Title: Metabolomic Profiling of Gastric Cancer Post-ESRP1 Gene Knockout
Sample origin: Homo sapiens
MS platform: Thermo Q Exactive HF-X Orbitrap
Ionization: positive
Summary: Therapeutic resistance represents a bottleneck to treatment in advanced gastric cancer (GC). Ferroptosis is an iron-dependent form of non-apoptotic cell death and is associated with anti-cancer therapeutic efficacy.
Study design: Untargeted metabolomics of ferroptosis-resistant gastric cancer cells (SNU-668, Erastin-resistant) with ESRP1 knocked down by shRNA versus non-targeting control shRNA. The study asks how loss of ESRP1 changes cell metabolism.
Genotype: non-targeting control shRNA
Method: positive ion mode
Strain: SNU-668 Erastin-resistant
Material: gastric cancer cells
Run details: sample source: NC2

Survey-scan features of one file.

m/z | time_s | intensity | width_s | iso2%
286.771 | 411 | 1.0e6 | 12 | -
228.813 | 411 | 9.3e5 | 6 | -
435.344 | 411 | 7.0e6 | 3 | -
451.317 | 411 | 2.1e6 | 3 | -
282.850 | 411 | 1.3e6 | 9 | -
453.342 | 411 | 1.3e6 | 20 | -
116.891 | 411 | 1.2e6 | 11 | -
208.918 | 411 | 1.1e6 | 9 | -
447.344 | 411 | 1.1e6 | 5 | -
225.881 | 411 | 8.5e5 | 8 | -
297.816 | 412 | 1.8e6 | 12 | -
288.768 | 412 | 1.4e6 | 5 | -
413.361 | 412 | 1.4e6 | 2 | -
196.865 | 412 | 1.3e6 | 11 | -
90.055 | 412 | 1.0e6 | 7 | -
306.739 | 412 | 8.3e5 | 4 | -
85.085 | 412 | 1.4e7 | 22 | -
340.809 | 412 | 1.2e6 | 13 | -
223.884 | 412 | 1.2e6 | 12 | -
317.784 | 412 | 9.7e5 | 5 | -
183.896 | 412 | 9.5e5 | 9 | -
129.147 | 412 | 9.3e5 | 3 | -
517.298 | 412 | 9.1e5 | 3 | -
172.851 | 412 | 9.0e5 | 4 | -
107.967 | 413 | 6.7e6 | 23 | -
84.067 | 413 | 2.0e6 | 7 | -
214.836 | 413 | 1.6e6 | 17 | -
324.835 | 413 | 1.4e6 | 9 | -
304.742 | 413 | 1.2e6 | 10 | -
257.829 | 413 | 1.1e6 | 13 | -
447.678 | 413 | 8.1e5 | 2 | -
237.145 | 413 | 3.1e6 | 47 | -
239.858 | 413 | 2.2e6 | 13 | -
281.842 | 413 | 1.2e6 | 5 | -
357.772 | 413 | 1.0e6 | 12 | -
770.567 | 413 | 8.6e5 | 5 | -
426.139 | 414 | 2.5e6 | 12 | -
315.787 | 414 | 2.2e6 | 13 | -
313.790 | 414 | 1.6e6 | 13 | -
241.855 | 414 | 1.6e6 | 16 | -
455.165 | 414 | 1.4e6 | 34 | -
502.315 | 414 | 1.3e6 | 25 | -
305.183 | 414 | 1.3e6 | 10 | -
141.913 | 414 | 1.3e6 | 3 | -
447.292 | 414 | 1.2e6 | 7 | -
431.704 | 414 | 8.9e5 | 4 | -
355.774 | 414 | 8.7e5 | 5 | -
271.805 | 414 | 8.2e5 | 3 | -
349.183 | 415 | 2.5e6 | 46 | -
705.580 | 415 | 1.4e6 | 11 | -
98.984 | 415 | 9.2e5 | 7 | -
528.497 | 415 | 1.1e7 | 9 | -
507.317 | 415 | 8.5e6 | 4 | 35
118.065 | 415 | 8.1e6 | 5 | -
304.299 | 415 | 5.9e6 | 10 | -
551.318 | 415 | 5.5e6 | 40 | -
523.291 | 415 | 5.4e6 | 3 | 61
241.114 | 415 | 4.2e6 | 51 | -
122.105 | 415 | 3.9e6 | 3 | -
433.385 | 415 | 3.5e6 | 4 | -
550.310 | 415 | 2.9e6 | 4 | -
83.050 | 415 | 2.5e6 | 5 | -
95.049 | 415 | 1.7e6 | 5 | -
399.178 | 415 | 1.2e6 | 4 | -
203.127 | 416 | 1.5e7 | 4 | -
493.276 | 416 | 1.4e7 | 51 | -
514.482 | 416 | 1.1e7 | 7 | -
95.086 | 416 | 9.0e6 | 6 | -
91.055 | 416 | 8.5e6 | 5 | -
97.065 | 416 | 6.7e6 | 3 | -
157.122 | 416 | 6.0e6 | 3 | -
149.096 | 416 | 5.1e6 | 4 | -
167.107 | 416 | 4.8e6 | 4 | -
93.070 | 416 | 4.1e6 | 4 | -
534.336 | 416 | 3.5e6 | 4 | -
131.085 | 416 | 3.4e6 | 4 | -
112.338 | 416 | 2.7e6 | 4 | -
357.299 | 416 | 2.7e6 | 4 | -
111.117 | 416 | 2.2e6 | 5 | -
588.430 | 416 | 2.1e6 | 30 | -
97.101 | 416 | 2.0e6 | 3 | -
112.340 | 416 | 2.0e6 | 4 | -
586.456 | 416 | 1.9e6 | 4 | -
475.324 | 416 | 1.8e6 | 15 | -
79.055 | 416 | 1.7e6 | 8 | -
287.221 | 416 | 1.7e6 | 4 | -
227.164 | 416 | 1.4e6 | 5 | -
517.348 | 416 | 1.2e6 | 4 | -
101.060 | 416 | 1.2e6 | 5 | -
432.279 | 416 | 1.2e6 | 17 | -
89.071 | 416 | 1.1e6 | 17 | -
398.240 | 416 | 9.7e5 | 9 | -
112.589 | 416 | 8.6e5 | 2 | -
80.175 | 416 | 8.4e5 | 4 | -
154.042 | 416 | 3.0e6 | 7 | -
105.070 | 416 | 2.9e6 | 5 | -
233.131 | 416 | 2.7e6 | 27 | -
275.277 | 416 | 2.0e6 | 9 | -
594.389 | 416 | 1.9e6 | 24 | -
303.056 | 416 | 1.4e6 | 18 | -
477.323 | 416 | 1.0e6 | 4 | -
289.293 | 416 | 9.8e5 | 7 | -
116.331 | 416 | 9.4e5 | 3 | -
222.575 | 416 | 8.9e5 | 6 | -
115.076 | 416 | 8.8e5 | 3 | -
321.130 | 416 | 8.4e5 | 8 | -
394.346 | 417 | 9.6e6 | 3 | -
528.461 | 417 | 8.4e6 | 10 | -
253.240 | 417 | 3.4e6 | 45 | -
379.191 | 417 | 1.4e6 | 16 | -
409.183 | 417 | 1.3e6 | 29 | -
480.311 | 417 | 1.1e6 | 27 | -
242.117 | 417 | 1.0e6 | 10 | -
703.574 | 417 | 1.1e7 | 10 | -
536.347 | 417 | 6.9e6 | 49 | -
393.209 | 417 | 2.0e6 | 51 | -
239.161 | 417 | 1.9e6 | 33 | -
458.420 | 417 | 1.8e6 | 8 | -
475.287 | 417 | 1.6e6 | 38 | -
296.257 | 417 | 1.5e6 | 9 | -
433.241 | 417 | 9.6e5 | 9 | -
464.341 | 417 | 8.5e5 | 14 | -
758.568 | 418 | 1.4e7 | 10 | -
356.264 | 418 | 1.3e7 | 50 | -
288.289 | 418 | 4.6e6 | 9 | -
305.303 | 418 | 1.7e6 | 7 | -
362.241 | 418 | 1.6e6 | 7 | -
184.073 | 418 | 1.6e6 | 14 | -
404.206 | 418 | 1.5e6 | 6 | -
316.320 | 418 | 1.3e6 | 18 | -
530.505 | 418 | 9.3e5 | 7 | -
129.147 | 418 | 8.6e5 | 4 | -
227.175 | 418 | 8.0e5 | 8 | -
725.556 | 418 | 9.3e6 | 10 | 13
780.550 | 418 | 9.3e6 | 11 | -
332.330 | 418 | 3.0e6 | 11 | -
329.166 | 418 | 2.5e6 | 38 | -
302.305 | 418 | 2.2e6 | 9 | -
741.529 | 419 | 4.7e6 | 11 | -
330.336 | 419 | 1.3e6 | 13 | -
410.165 | 419 | 1.1e6 | 17 | -
796.524 | 419 | 5.6e6 | 10 | -
156.039 | 419 | 1.1e6 | 7 | -
865.529 | 419 | 1.1e6 | 3 | -
135.080 | 419 | 9.2e5 | 3 | -
166.086 | 419 | 9.0e5 | 2 | -
259.151 | 420 | 1.8e6 | 45 | -
609.360 | 420 | 1.2e6 | 42 | -
370.264 | 420 | 9.3e5 | 2 | -
189.052 | 420 | 8.5e5 | 8 | -
463.375 | 420 | 2.2e6 | 4 | -
215.125 | 420 | 1.6e6 | 32 | -
225.196 | 420 | 8.3e5 | 15 | -
191.085 | 420 | 8.0e5 | 6 | -
622.575 | 421 | 1.2e6 | 5 | -
551.355 | 421 | 8.4e5 | 3 | -
589.432 | 421 | 8.0e5 | 11 | -
516.294 | 421 | 3.2e6 | 8 | -
839.512 | 421 | 1.4e6 | 14 | -
453.208 | 421 | 1.2e6 | 37 | -
150.027 | 421 | 1.1e6 | 19 | -
481.349 | 421 | 9.4e5 | 10 | -
201.110 | 421 | 9.1e5 | 5 | -
770.509 | 421 | 4.9e6 | 10 | -
102.147 | 421 | 3.0e6 | 6 | -
838.507 | 421 | 1.7e6 | 5 | -
449.538 | 421 | 1.5e6 | 4 | -
513.362 | 421 | 1.1e6 | 5 | -
643.505 | 422 | 2.4e6 | 6 | -
734.561 | 422 | 1.5e6 | 10 | -
160.086 | 422 | 8.4e5 | 6 | -
732.553 | 422 | 1.1e7 | 10 | -
754.535 | 422 | 7.4e6 | 11 | 20
627.531 | 422 | 3.4e6 | 6 | -
785.587 | 422 | 2.9e6 | 10 | -
389.250 | 422 | 1.5e6 | 35 | -
282.367 | 422 | 1.4e6 | 8 | -
299.175 | 422 | 1.4e6 | 30 | -
404.364 | 422 | 1.0e6 | 6 | -
881.500 | 422 | 9.5e5 | 9 | -
346.331 | 422 | 9.3e5 | 9 | -
854.482 | 422 | 9.2e5 | 14 | -
840.510 | 422 | 8.7e5 | 12 | -
866.529 | 422 | 8.3e5 | 6 | -
282.272 | 423 | 5.2e6 | 7 | -
822.540 | 423 | 2.3e6 | 12 | -
226.217 | 423 | 1.3e6 | 13 | -
806.566 | 423 | 4.1e6 | 11 | -
563.550 | 423 | 3.3e6 | 18 | -
823.544 | 423 | 1.9e6 | 7 | -
261.130 | 423 | 1.8e6 | 50 | -
282.264 | 423 | 1.5e6 | 15 | -
376.239 | 423 | 1.5e6 | 10 | -
481.261 | 423 | 1.4e6 | 21 | -
812.492 | 423 | 1.3e6 | 11 | -
293.283 | 423 | 1.0e6 | 17 | -
399.178 | 423 | 8.7e5 | 6 | -
96.922 | 424 | 1.5e7 | 2 | -
784.584 | 424 | 5.5e6 | 12 | -
74.097 | 424 | 2.7e6 | 54 | -
355.244 | 424 | 2.0e6 | 47 | -
474.352 | 424 | 1.3e6 | 3 | -
94.065 | 424 | 9.8e5 | 10 | -
280.162 | 424 | 8.7e5 | 15 | -
864.523 | 424 | 8.6e5 | 6 | -
463.302 | 424 | 8.4e5 | 3 | -
517.298 | 424 | 8.1e5 | 7 | -
341.222 | 424 | 4.8e6 | 54 | -
733.556 | 424 | 4.8e6 | 11 | -
772.514 | 424 | 1.6e6 | 7 | -
449.187 | 424 | 1.3e6 | 5 | -
88.097 | 424 | 1.1e6 | 7 | -
766.572 | 424 | 8.9e5 | 5 | -
453.342 | 424 | 8.1e5 | 4 | -
384.207 | 424 | 8.1e5 | 5 | -
102.109 | 425 | 3.0e6 | 6 | -
537.350 | 425 | 1.8e6 | 19 | -
282.192 | 425 | 1.2e6 | 8 | -
370.264 | 425 | 1.1e6 | 21 | -
365.157 | 425 | 1.1e6 | 27 | -
399.271 | 425 | 1.1e6 | 17 | -
581.398 | 425 | 9.7e5 | 8 | -
102.132 | 425 | 2.8e6 | 30 | -
282.297 | 425 | 1.7e6 | 9 | -
706.536 | 425 | 1.7e6 | 11 | -
84.067 | 425 | 1.6e6 | 7 | -
493.364 | 426 | 5.6e6 | 3 | -
455.409 | 426 | 4.4e6 | 3 | -
472.435 | 426 | 2.4e6 | 5 | -
282.260 | 426 | 1.8e6 | 15 | -
149.132 | 426 | 1.2e6 | 7 | -
744.493 | 427 | 1.1e6 | 11 | -
430.242 | 427 | 9.2e5 | 7 | -
449.530 | 427 | 9.0e5 | 3 | -
84.084 | 428 | 1.4e6 | 4 | -
432.279 | 428 | 9.2e5 | 5 | -
494.280 | 428 | 3.7e6 | 50 | -
728.518 | 429 | 1.4e6 | 11 | -
206.139 | 429 | 8.9e5 | 7 | -
182.985 | 429 | 8.9e5 | 13 | -
303.187 | 429 | 8.2e5 | 8 | -
359.203 | 429 | 3.0e6 | 46 | -
495.276 | 429 | 1.5e6 | 10 | -
651.427 | 429 | 1.0e6 | 31 | -
581.398 | 429 | 8.7e5 | 2 | -
129.147 | 429 | 8.0e5 | 10 | -
450.382 | 429 | 8.0e5 | 7 | -
317.114 | 430 | 1.9e6 | 30 | -
684.201 | 430 | 1.1e6 | 29 | -
388.253 | 430 | 1.0e6 | 20 | -
363.224 | 431 | 3.8e6 | 47 | -
457.276 | 431 | 1.0e6 | 11 | -
282.367 | 431 | 1.0e6 | 17 | -
488.362 | 432 | 1.1e6 | 21 | -
447.678 | 432 | 9.4e5 | 10 | -
82.066 | 433 | 8.5e6 | 11 | -
131.162 | 433 | 4.0e6 | 51 | -
105.043 | 433 | 3.8e6 | 42 | -
142.159 | 433 | 2.8e6 | 51 | -
80.050 | 433 | 1.4e7 | 15 | -
536.164 | 433 | 1.5e6 | 17 | -
255.237 | 434 | 1.2e6 | 41 | -
283.839 | 434 | 1.0e6 | 17 | -
281.164 | 435 | 1.4e6 | 32 | -
312.326 | 435 | 9.0e5 | 7 | -
748.525 | 435 | 1.2e6 | 3 | -
561.423 | 435 | 1.1e6 | 23 | -
160.086 | 435 | 1.0e6 | 20 | -
140.903 | 435 | 9.3e5 | 5 | -
320.155 | 436 | 1.2e6 | 7 | -
726.559 | 436 | 1.1e6 | 3 | -
88.097 | 436 | 9.5e5 | 4 | -
161.096 | 436 | 9.4e5 | 21 | -
280.162 | 436 | 8.0e5 | 8 | -
316.256 | 436 | 8.6e5 | 5 | -
910.256 | 437 | 3.5e6 | 7 | -
927.188 | 437 | 3.2e6 | 10 | -
911.212 | 437 | 1.9e6 | 8 | -
419.294 | 437 | 1.3e6 | 20 | -
429.088 | 437 | 1.3e6 | 7 | -
537.165 | 437 | 8.5e5 | 8 | -
480.312 | 437 | 8.1e5 | 3 | -
928.189 | 437 | 3.2e6 | 8 | -
144.175 | 437 | 2.2e6 | 47 | -
240.228 | 437 | 2.0e6 | 21 | -
931.184 | 437 | 1.1e6 | 8 | -
906.259 | 438 | 1.3e7 | 8 | -
907.259 | 438 | 1.2e7 | 8 | 49
102.147 | 438 | 3.0e6 | 6 | -
340.809 | 438 | 1.8e6 | 12 | -
88.128 | 438 | 9.3e5 | 32 | -
449.537 | 438 | 8.6e5 | 8 | -
378.196 | 438 | 2.9e6 | 44 | -
102.124 | 438 | 2.3e6 | 13 | -
362.700 | 438 | 9.5e5 | 5 | -
472.700 | 438 | 8.5e5 | 14 | -
913.212 | 439 | 1.4e6 | 8 | -
911.256 | 439 | 1.2e6 | 7 | -
301.810 | 439 | 1.1e6 | 15 | -
79.055 | 439 | 8.6e5 | 4 | -
417.245 | 439 | 2.8e6 | 43 | -
305.157 | 439 | 2.3e6 | 54 | -
116.891 | 439 | 2.0e6 | 12 | -
281.842 | 439 | 1.1e6 | 20 | -
232.896 | 439 | 1.0e6 | 18 | -
226.212 | 439 | 9.1e5 | 10 | -
103.134 | 439 | 8.2e5 | 9 | -
593.386 | 440 | 5.6e6 | 45 | -
930.186 | 440 | 1.6e6 | 8 | -
267.185 | 440 | 1.5e6 | 13 | -
657.484 | 440 | 1.4e6 | 3 | -
342.806 | 440 | 1.3e6 | 21 | -
196.865 | 440 | 1.2e6 | 14 | -
273.167 | 440 | 3.4e6 | 43 | -
641.511 | 440 | 1.2e6 | 8 | -
449.675 | 440 | 1.2e6 | 19 | -
225.881 | 440 | 1.1e6 | 21 | -
301.162 | 440 | 1.1e6 | 30 | -
611.184 | 440 | 1.0e6 | 22 | -
355.774 | 440 | 1.0e6 | 11 | -
384.790 | 440 | 9.6e5 | 12 | -
742.535 | 440 | 8.8e5 | 4 | -
304.181 | 441 | 8.6e6 | 47 | -
123.941 | 441 | 8.0e6 | 30 | -
208.918 | 441 | 1.6e6 | 20 | -
122.096 | 441 | 1.6e6 | 19 | -
326.832 | 441 | 1.1e6 | 23 | -
250.903 | 441 | 8.2e5 | 8 | -
165.925 | 441 | 1.8e6 | 16 | -
114.066 | 441 | 1.0e6 | 14 | -
382.793 | 441 | 8.7e5 | 14 | -
107.967 | 442 | 9.7e6 | 13 | -
82.945 | 442 | 6.2e6 | 27 | -
246.139 | 442 | 2.7e6 | 39 | -
276.122 | 442 | 1.8e6 | 5 | -
183.896 | 442 | 1.4e6 | 19 | -
217.104 | 442 | 1.3e6 | 45 | -
409.271 | 442 | 1.2e6 | 31 | -
79.990 | 442 | 3.3e6 | 32 | -
241.855 | 442 | 2.4e6 | 15 | -
266.243 | 442 | 1.6e6 | 7 | -
223.884 | 442 | 1.3e6 | 22 | -
422.656 | 442 | 1.2e6 | 8 | -
375.743 | 442 | 1.0e6 | 14 | -
90.977 | 443 | 5.4e6 | 30 | -
173.078 | 443 | 4.3e6 | 51 | -
150.112 | 443 | 3.4e6 | 28 | -
122.925 | 443 | 2.9e6 | 28 | -
102.109 | 443 | 2.6e6 | 7 | -
724.526 | 443 | 2.1e6 | 4 | -
266.876 | 443 | 1.9e6 | 19 | -
257.829 | 443 | 1.9e6 | 10 | -
324.835 | 443 | 1.6e6 | 11 | -
400.765 | 443 | 1.3e6 | 12 | -
746.507 | 443 | 1.3e6 | 5 | -
189.052 | 443 | 1.1e6 | 8 | -
449.388 | 443 | 9.8e5 | 5 | -
457.276 | 443 | 9.1e5 | 13 | -
125.939 | 443 | 8.8e5 | 18 | -
463.302 | 443 | 8.4e5 | 5 | -
88.097 | 443 | 8.4e5 | 10 | -
784.462 | 443 | 8.2e5 | 4 | -
663.452 | 443 | 8.6e6 | 5 | 13
764.572 | 443 | 8.5e6 | 4 | 16
750.558 | 443 | 5.2e6 | 4 | -
685.434 | 443 | 4.7e6 | 4 | -
764.535 | 443 | 4.3e6 | 4 | 21
701.408 | 443 | 3.0e6 | 4 | -
239.858 | 443 | 2.6e6 | 23 | -
297.816 | 443 | 2.2e6 | 17 | -
222.868 | 443 | 1.4e6 | 14 | -
288.289 | 443 | 1.3e6 | 5 | -
270.797 | 443 | 1.0e6 | 11 | -
449.186 | 443 | 8.5e5 | 8 | -
228.813 | 444 | 1.4e6 | 12 | -
298.824 | 444 | 9.6e5 | 14 | -
154.880 | 444 | 8.9e5 | 16 | -
106.951 | 444 | 1.9e6 | 16 | -
84.078 | 444 | 1.5e6 | 5 | -
283.151 | 444 | 1.0e6 | 25 | -
271.187 | 444 | 9.8e5 | 4 | -
476.694 | 444 | 8.7e5 | 7 | -
181.899 | 444 | 2.9e6 | 25 | -
102.109 | 444 | 2.4e6 | 4 | -
299.813 | 444 | 2.3e6 | 13 | -
255.831 | 444 | 2.2e6 | 16 | -
389.719 | 444 | 2.0e6 | 6 | -
373.745 | 444 | 1.9e6 | 10 | -
212.839 | 444 | 1.7e6 | 15 | -
431.704 | 444 | 1.6e6 | 10 | -
172.851 | 444 | 1.5e6 | 14 | -
561.534 | 444 | 1.4e6 | 17 | -
238.841 | 444 | 1.4e6 | 8 | -
346.727 | 444 | 1.3e6 | 10 | -
433.701 | 444 | 1.2e6 | 14 | -
445.681 | 444 | 1.0e6 | 11 | -
138.906 | 444 | 1.0e6 | 13 | -
254.815 | 444 | 1.0e6 | 8 | -
268.874 | 444 | 9.7e5 | 14 | -
532.655 | 444 | 9.1e5 | 14 | -
